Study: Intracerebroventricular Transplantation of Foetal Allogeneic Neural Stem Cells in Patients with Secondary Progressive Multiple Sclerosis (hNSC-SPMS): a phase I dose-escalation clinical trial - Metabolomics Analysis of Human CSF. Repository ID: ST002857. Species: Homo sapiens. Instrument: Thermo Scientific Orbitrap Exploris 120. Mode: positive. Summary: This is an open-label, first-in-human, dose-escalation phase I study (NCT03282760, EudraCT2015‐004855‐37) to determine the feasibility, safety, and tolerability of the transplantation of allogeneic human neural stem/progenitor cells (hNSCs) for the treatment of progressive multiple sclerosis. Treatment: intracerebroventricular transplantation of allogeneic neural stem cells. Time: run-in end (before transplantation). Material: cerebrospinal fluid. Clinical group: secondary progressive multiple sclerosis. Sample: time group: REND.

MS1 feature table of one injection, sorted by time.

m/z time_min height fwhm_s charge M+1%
110.0202 3.58 3.3e5 23 - -
855.2065 3.59 9.5e4 7 1 79
738.3049 3.59 1.3e5 4 1 68
769.1150 3.59 4.9e4 2 1 58
759.2342 3.59 4.4e4 4 1 57
647.1663 3.60 1.3e5 2 1 50
310.3105 3.60 8.8e4 2 1 24
765.1569 3.60 4.7e4 6 - -
723.1646 3.61 6.4e5 2 1 57
718.2087 3.61 1.1e5 2 1 58
699.5030 3.61 6.2e4 4 - -
719.4287 3.61 4.7e4 4 1 47
761.2024 3.61 3.7e4 5 - -
766.1577 3.61 3.5e4 5 - -
727.5343 3.61 3.3e4 4 - -
85.0762 3.62 5.2e5 1 - -
737.1591 3.62 2.5e5 4 1 67
128.1183 3.62 1.8e5 2 - -
131.0816 3.62 3.3e4 2 - -
124.0870 3.63 5.7e5 2 1 6
703.4550 3.63 5.3e5 4 1 47
99.0555 3.63 5.2e5 1 - -
83.0605 3.63 3.2e5 2 - -
123.0792 3.63 2.5e5 2 - -
87.0918 3.63 1.8e5 3 - -
163.0978 3.63 1.6e5 2 - -
111.0919 3.63 1.5e5 2 - -
126.1027 3.63 1.4e5 3 - -
140.0819 3.63 1.3e5 2 - -
667.1769 3.63 1.0e5 4 1 45
97.0762 3.63 9.5e4 2 - -
110.0715 3.63 9.1e4 2 - -
101.0712 3.63 8.8e4 3 - -
112.0871 3.63 8.0e4 2 - -
153.1135 3.63 6.9e4 2 - -
726.5310 3.63 6.7e4 4 - -
179.0927 3.63 6.2e4 2 - -
95.0606 3.63 6.0e4 2 - -
176.1056 3.63 5.6e4 2 - -
760.2014 3.63 5.3e4 6 - -
113.1075 3.63 5.2e4 2 - -
122.0714 3.63 5.0e4 2 - -
167.1291 3.63 5.0e4 2 - -
136.0870 3.63 4.7e4 2 - -
155.1291 3.63 4.3e4 2 - -
151.0978 3.63 4.1e4 2 - -
98.0714 3.63 4.0e4 2 - -
96.0684 3.63 4.0e4 2 - -
138.1027 3.63 3.9e4 2 - -
101.0348 3.63 3.4e4 2 - -
698.4995 3.63 1.6e5 4 - -
726.1817 3.63 7.1e4 5 - -
789.1722 3.63 3.7e4 4 1 67
669.1563 3.65 3.7e5 2 1 60
777.1361 3.65 1.1e5 2 1 58
731.1305 3.65 5.5e4 2 1 54
732.2247 3.65 5.4e4 2 1 68
799.1177 3.65 3.9e4 2 1 66
704.1933 3.65 6.3e5 2 1 58
693.1174 3.66 3.4e5 2 1 49
688.1619 3.66 1.6e5 2 1 58
478.1781 3.66 3.8e4 1 - -
483.1333 3.66 4.6e4 2 - -
686.2191 3.67 1.2e5 5 1 61
691.1747 3.67 1.7e5 5 1 55
85.0762 3.68 5.6e5 2 1 4
83.0605 3.68 4.1e5 1 - -
128.1183 3.68 2.0e5 2 - -
87.0918 3.68 1.9e5 1 - -
126.1027 3.68 1.5e5 2 - -
111.0919 3.68 1.1e5 2 - -
101.0711 3.68 1.0e5 1 - -
112.0871 3.68 8.7e4 2 - -
122.0714 3.68 7.8e4 2 - -
136.0870 3.68 5.0e4 2 - -
98.0714 3.68 4.3e4 2 - -
149.0822 3.68 4.2e4 6 - -
99.0919 3.68 4.2e4 2 - -
129.0659 3.68 4.0e4 2 - -
125.1075 3.68 3.5e4 2 - -
761.1047 3.69 5.1e4 2 1 63
124.0870 3.70 4.3e5 2 - -
140.0819 3.70 1.2e5 2 - -
954.3016 3.70 5.7e4 8 1 59
808.2232 3.70 3.9e4 2 1 64
780.1913 3.70 3.6e5 2 - -
782.1889 3.70 2.7e5 6 - -
793.2248 3.70 4.3e4 7 - -
745.1543 3.70 4.2e4 2 1 68
807.1288 3.70 4.2e4 2 1 82
727.1436 3.70 3.3e4 1 1 55
123.0792 3.70 1.7e5 2 - -
110.0714 3.70 1.0e5 2 - -
83.0605 3.71 2.9e5 2 - -
167.0927 3.71 3.9e4 3 - -
103.9555 3.72 7.4e4 8 - -
951.2868 3.72 3.3e4 5 - -
355.0698 3.72 1.3e5 3 - -
248.0590 3.72 5.3e4 2 - -
954.2063 3.72 3.4e4 2 - -
589.1213 3.73 5.6e5 2 1 43
596.2233 3.73 5.2e5 2 1 46
641.1349 3.73 3.2e5 2 1 41
889.2333 3.73 1.4e5 6 1 72
595.1288 3.73 1.3e5 2 1 53
299.0618 3.73 9.2e4 2 - -
552.1657 3.73 7.0e4 2 - -
322.0777 3.73 5.6e4 2 - -
558.1242 3.73 4.9e4 2 - -
67.0416 3.73 4.2e4 4 - -
281.0521 3.73 3.3e4 2 - -
124.0870 3.73 6.7e5 1 - -
113.0711 3.73 6.6e5 1 - -
87.0918 3.73 4.4e5 1 - -
101.0711 3.73 1.7e5 1 - -
503.1076 3.73 1.2e5 2 1 32
237.0809 3.73 1.1e5 2 - -
95.0606 3.73 9.5e4 1 - -
101.1076 3.73 7.4e4 1 - -
237.0763 3.73 6.5e4 2 - -
82.0527 3.73 5.9e4 2 - -
553.1629 3.73 4.2e4 2 - -
950.2861 3.73 4.0e4 5 - -
72.0808 3.73 3.6e4 4 - -
935.2208 3.74 1.8e5 9 - -
551.1652 3.74 1.2e5 2 - -
582.2073 3.74 6.2e4 2 1 48
610.9154 3.74 3.9e4 2 - -
174.1277 3.74 1.5e5 24 1 18
538.1625 3.74 1.3e5 6 - -
891.2322 3.74 9.1e4 7 1 54
170.0964 3.74 9.1e4 23 - -
100.1123 3.74 6.4e4 5 - -
88.0758 3.74 5.4e4 11 - -
700.2348 3.74 3.4e4 5 - -
80.0495 3.74 6.4e5 22 - -
776.2330 3.74 8.1e4 4 1 61
951.2083 3.74 4.9e4 5 1 82
669.1562 3.75 4.5e5 2 1 55
732.2246 3.75 1.5e5 2 1 58
781.1891 3.75 3.0e5 6 - -
777.1362 3.75 2.9e5 2 1 59
783.1866 3.75 1.8e5 4 1 39
780.1911 3.75 1.7e5 2 - -
952.3029 3.75 8.0e4 4 1 85
799.1182 3.75 7.3e4 2 1 63
110.5217 3.75 6.8e4 1 - -
731.1307 3.75 6.1e4 2 - -
808.2230 3.75 4.3e4 1 - -
809.2218 3.75 3.8e4 1 - -
785.1467 3.76 5.6e5 2 1 70
536.1658 3.76 5.1e5 6 1 42
75.0998 3.76 4.7e4 3 - -
135.0030 3.76 1.6e5 5 - -
243.9417 3.76 1.1e5 1 - -
447.9042 3.76 6.1e4 1 - -
379.9167 3.76 5.0e4 1 - -
107.9670 3.76 4.9e4 1 - -
656.2265 3.76 4.2e4 3 - -
261.1309 3.77 8.9e4 4 - -
162.9070 3.77 8.1e4 2 - -
326.8768 3.77 7.6e4 2 - -
184.8889 3.77 5.7e4 2 - -
530.8390 3.77 5.5e4 2 - -
462.8519 3.77 5.3e4 2 - -
515.8915 3.77 4.2e4 1 - -
592.8137 3.77 3.8e4 2 - -
745.1541 3.77 3.6e4 2 - -
270.9777 3.77 1.4e5 24 - -
252.8764 3.77 8.7e4 2 - -
320.8638 3.77 8.5e4 2 - -
388.8512 3.77 8.3e4 2 - -
456.8386 3.77 6.9e4 2 - -
474.9401 3.77 6.4e4 4 - -
786.8400 3.77 5.5e4 2 - -
305.1571 3.77 5.3e4 5 - -
291.1931 3.77 5.1e4 3 - -
524.8264 3.77 4.9e4 1 - -
406.9527 3.77 4.7e4 4 - -
660.8016 3.77 4.2e4 2 - -
541.1211 3.78 4.4e5 4 1 42
744.8524 3.78 3.8e5 2 1 14
676.8646 3.78 3.5e5 2 - -
610.1845 3.78 1.9e5 4 1 62
825.8393 3.78 1.8e5 2 - -
812.8395 3.78 1.2e5 2 - -
771.3529 3.78 8.8e4 1 - -
615.1399 3.78 8.3e4 2 1 34
383.2042 3.78 7.4e4 4 - -
319.2244 3.78 6.2e4 2 - -
293.2088 3.78 6.1e4 3 - -
856.2080 3.78 6.0e4 2 1 77
778.8460 3.78 5.3e4 2 - -
922.8132 3.78 4.8e4 1 - -
307.1880 3.78 4.8e4 1 - -
365.1936 3.78 4.7e4 3 - -
539.1630 3.78 4.5e4 6 - -
333.2037 3.78 4.0e4 2 - -
693.1539 3.78 3.9e4 2 - -
792.3468 3.78 3.9e4 1 - -
619.0987 3.78 3.6e4 2 - -
395.2767 3.78 3.4e4 4 - -
420.8851 3.78 5.8e5 1 1 5
488.8726 3.78 4.7e5 1 - -
352.8976 3.78 4.0e5 2 - -
556.8601 3.78 4.0e5 1 - -
804.8451 3.78 3.2e5 2 1 15
692.8350 3.78 3.2e5 1 - -
707.1696 3.78 3.0e5 3 1 61
218.9197 3.78 2.7e5 1 - -
760.8226 3.78 2.6e5 1 - -
624.8476 3.78 2.6e5 1 - -
69.0446 3.78 2.4e5 4 - -
880.8270 3.78 2.2e5 2 - -
828.8099 3.78 1.6e5 1 - -
896.7971 3.78 1.6e5 1 - -
411.0938 3.78 1.6e5 4 1 24
893.8266 3.78 1.5e5 1 - -
490.8692 3.78 1.4e5 2 - -
791.8457 3.78 1.3e5 1 - -
901.8134 3.78 1.3e5 1 - -
558.8565 3.78 1.3e5 1 - -
354.8947 3.78 1.3e5 1 - -
757.8515 3.78 1.2e5 1 - -
817.2791 3.78 1.1e5 2 1 61
284.9101 3.78 1.1e5 2 - -
961.8142 3.78 1.1e5 1 - -
873.3338 3.78 9.7e4 1 - -
105.0425 3.78 9.7e4 3 - -
935.8068 3.78 9.2e4 1 - -
626.8441 3.78 9.1e4 1 - -
367.2455 3.78 8.8e4 2 - -
694.8316 3.78 8.8e4 1 - -
969.8012 3.78 8.7e4 1 - -
80.9478 3.78 8.5e4 1 - -
723.8579 3.78 7.7e4 1 - -
668.8700 3.78 7.4e4 2 - -
762.8197 3.78 7.2e4 1 - -
598.8483 3.78 7.2e4 1 - -
799.8303 3.78 7.1e4 1 - -
936.2199 3.78 6.4e4 8 - -
854.8254 3.78 6.3e4 2 - -
229.1409 3.78 6.1e4 9 - -
846.8337 3.78 5.4e4 1 - -
830.8071 3.78 5.1e4 1 - -
699.0909 3.78 4.5e4 2 - -
185.1148 3.78 4.2e4 2 - -
860.3337 3.78 3.6e4 1 - -
473.1466 3.79 4.6e5 2 1 21
872.8322 3.79 3.4e5 1 - -
940.8198 3.79 3.1e5 1 - -
495.1287 3.79 2.9e5 2 1 27
974.8136 3.79 2.8e5 2 - -
948.8146 3.79 1.9e5 2 - -
927.8200 3.79 1.6e5 1 - -
451.1647 3.79 1.6e5 1 - -
859.8329 3.79 1.5e5 1 - -
481.8726 3.79 1.4e5 2 - -
101.0712 3.79 1.3e5 2 - -
941.3215 3.79 1.1e5 1 - -
810.5991 3.79 1.0e5 2 1 48
631.1033 3.79 9.1e4 2 - -
782.5677 3.79 8.2e4 2 - -
353.2663 3.79 8.0e4 3 - -
737.3595 3.79 7.0e4 1 - -
321.2399 3.79 6.4e4 1 - -
689.8641 3.79 6.2e4 1 - -
914.8194 3.79 5.8e4 2 - -
127.0867 3.79 5.7e4 5 - -
174.0292 3.79 4.5e4 2 - -
538.1450 3.79 6.6e5 3 1 48
946.2004 3.79 5.7e5 2 1 86
945.1999 3.79 5.7e5 3 - -
88.1122 3.79 3.4e5 1 - -
124.0870 3.79 3.4e5 2 - -
521.1184 3.79 2.5e5 4 - -
118.1228 3.79 2.0e5 1 - -
194.1176 3.79 1.8e5 1 - -
413.8850 3.79 1.7e5 2 - -
317.9027 3.79 1.3e5 2 - -
345.8975 3.79 1.3e5 2 - -
549.8603 3.79 1.2e5 2 - -
289.1771 3.79 1.1e5 1 - -
833.6513 3.79 9.1e4 2 - -
84.0809 3.79 8.8e4 1 - -
590.2673 3.79 8.4e4 2 - -
269.2111 3.79 7.3e4 1 - -
835.6666 3.79 7.0e4 1 - -
229.1367 3.79 5.7e4 2 - -
768.5878 3.79 4.9e4 1 - -
649.1246 3.79 6.4e5 1 1 38
559.0743 3.79 4.5e5 1 1 35
105.9537 3.79 3.3e5 1 - -
213.1418 3.79 3.3e5 2 - -
130.1591 3.79 3.1e5 2 - -
611.1974 3.79 2.4e5 1 - -
116.1436 3.79 2.3e5 1 - -
165.1134 3.79 2.2e5 1 - -
145.9794 3.79 2.1e5 1 - -
575.1056 3.79 1.9e5 2 - -
370.2463 3.79 1.7e5 1 - -
153.1386 3.79 1.5e5 1 - -
353.2198 3.79 1.4e5 1 - -
150.1277 3.79 1.4e5 2 - -
158.0964 3.79 1.2e5 22 - -
249.9152 3.79 1.2e5 1 - -
147.9773 3.79 1.2e5 1 - -
613.1943 3.79 6.0e4 1 - -
209.9460 3.80 4.6e5 1 - -
354.9321 3.80 3.3e5 2 - -
168.9194 3.80 2.3e5 1 - -
357.8767 3.80 1.8e5 1 - -
112.5166 3.80 4.5e5 2 - -
123.0405 3.80 3.9e5 2 - -
118.0293 3.80 2.9e5 2 - -
114.5584 3.80 2.9e5 2 - -
255.9389 3.80 2.8e5 1 - -
450.8247 3.80 2.6e5 1 - -
435.3067 3.80 2.2e5 2 - -
355.8763 3.80 2.2e5 3 - -
187.9813 3.80 1.5e5 3 - -
123.0490 3.80 1.1e5 1 - -
185.9834 3.81 6.6e5 2 - -
99.0105 3.81 6.4e5 1 - -
271.9165 3.81 6.0e5 2 - -
108.0230 3.81 5.6e5 2 - -
327.9186 3.81 5.4e5 1 - -
117.9597 3.81 4.6e5 3 - -
185.9969 3.81 4.4e5 2 - -
142.9912 3.81 4.3e5 2 - -
131.0348 3.81 4.1e5 1 - -
145.9545 3.81 4.1e5 2 - -
226.0121 3.81 4.0e5 2 - -
133.0326 3.81 3.9e5 1 - -
157.9884 3.81 3.4e5 2 - -
92.5036 3.81 3.2e5 3 - -
291.8847 3.81 3.1e5 1 - -
433.7994 3.81 3.1e5 4 - -
69.9936 3.81 3.0e5 2 - -
78.9990 3.81 2.9e5 4 - -
83.5360 3.81 2.6e5 2 - -
290.8872 3.81 2.5e5 2 - -
420.7914 3.81 2.5e5 1 - -
120.5257 3.81 2.4e5 3 - -
313.9289 3.81 2.4e5 4 - -
307.8997 3.81 2.3e5 2 - -
332.9112 3.81 2.2e5 2 - -
208.0153 3.81 2.2e5 2 - -
483.2603 3.81 2.1e5 2 - -
130.0349 3.81 2.1e5 1 - -
331.9146 3.81 1.9e5 2 - -
397.8343 3.81 1.6e5 1 2 69
168.9761 3.81 1.4e5 3 - -
326.9372 3.81 1.2e5 5 - -
760.5858 3.81 1.1e5 4 - -
175.4918 3.81 5.8e5 2 - -
94.5456 3.81 5.6e5 2 - -
149.9877 3.81 5.0e5 1 - -
203.0218 3.81 4.6e5 3 - -
421.7717 3.81 4.1e5 2 2 41
133.5301 3.81 4.0e5 2 - -
119.5138 3.81 3.8e5 4 - -
188.0002 3.81 3.3e5 1 - -
161.9952 3.81 3.1e5 3 - -
96.5150 3.81 3.1e5 5 - -
143.9809 3.81 2.8e5 3 - -
299.8788 3.81 2.7e5 2 - -
211.0106 3.81 2.7e5 2 - -
143.9968 3.81 2.6e5 2 - -
131.0233 3.81 2.4e5 2 - -
83.0375 3.81 2.3e5 2 - -
158.9722 3.81 2.3e5 1 - -
406.3381 3.81 2.1e5 4 - -
228.0076 3.81 2.0e5 3 - -
166.9896 3.81 1.8e5 1 - -
407.3458 3.81 1.7e5 3 - -
399.7641 3.81 1.7e5 3 - -
101.0102 3.81 1.7e5 4 - -
204.0202 3.81 1.6e5 1 - -
384.3251 3.81 1.4e5 3 - -
221.9939 3.81 1.3e5 2 - -
312.9432 3.81 1.3e5 1 - -
393.3305 3.81 1.0e5 1 - -
131.0351 3.82 6.5e5 3 - -
91.0087 3.82 5.4e5 1 - -
169.9773 3.82 5.3e5 4 - -
114.5189 3.82 4.7e5 3 - -
213.9462 3.82 4.5e5 3 - -
183.9822 3.82 3.8e5 3 - -
407.7560 3.82 3.8e5 2 - -
122.9639 3.82 3.6e5 3 - -
113.5185 3.82 3.4e5 2 - -
172.9775 3.82 3.1e5 4 - -
115.5174 3.82 2.9e5 3 - -
104.0083 3.82 2.8e5 2 - -
108.5178 3.82 2.8e5 3 - -
314.8498 3.82 2.7e5 2 - -
196.9935 3.82 2.6e5 4 - -
261.4653 3.82 2.4e5 4 - -
259.0286 3.82 2.4e5 4 - -
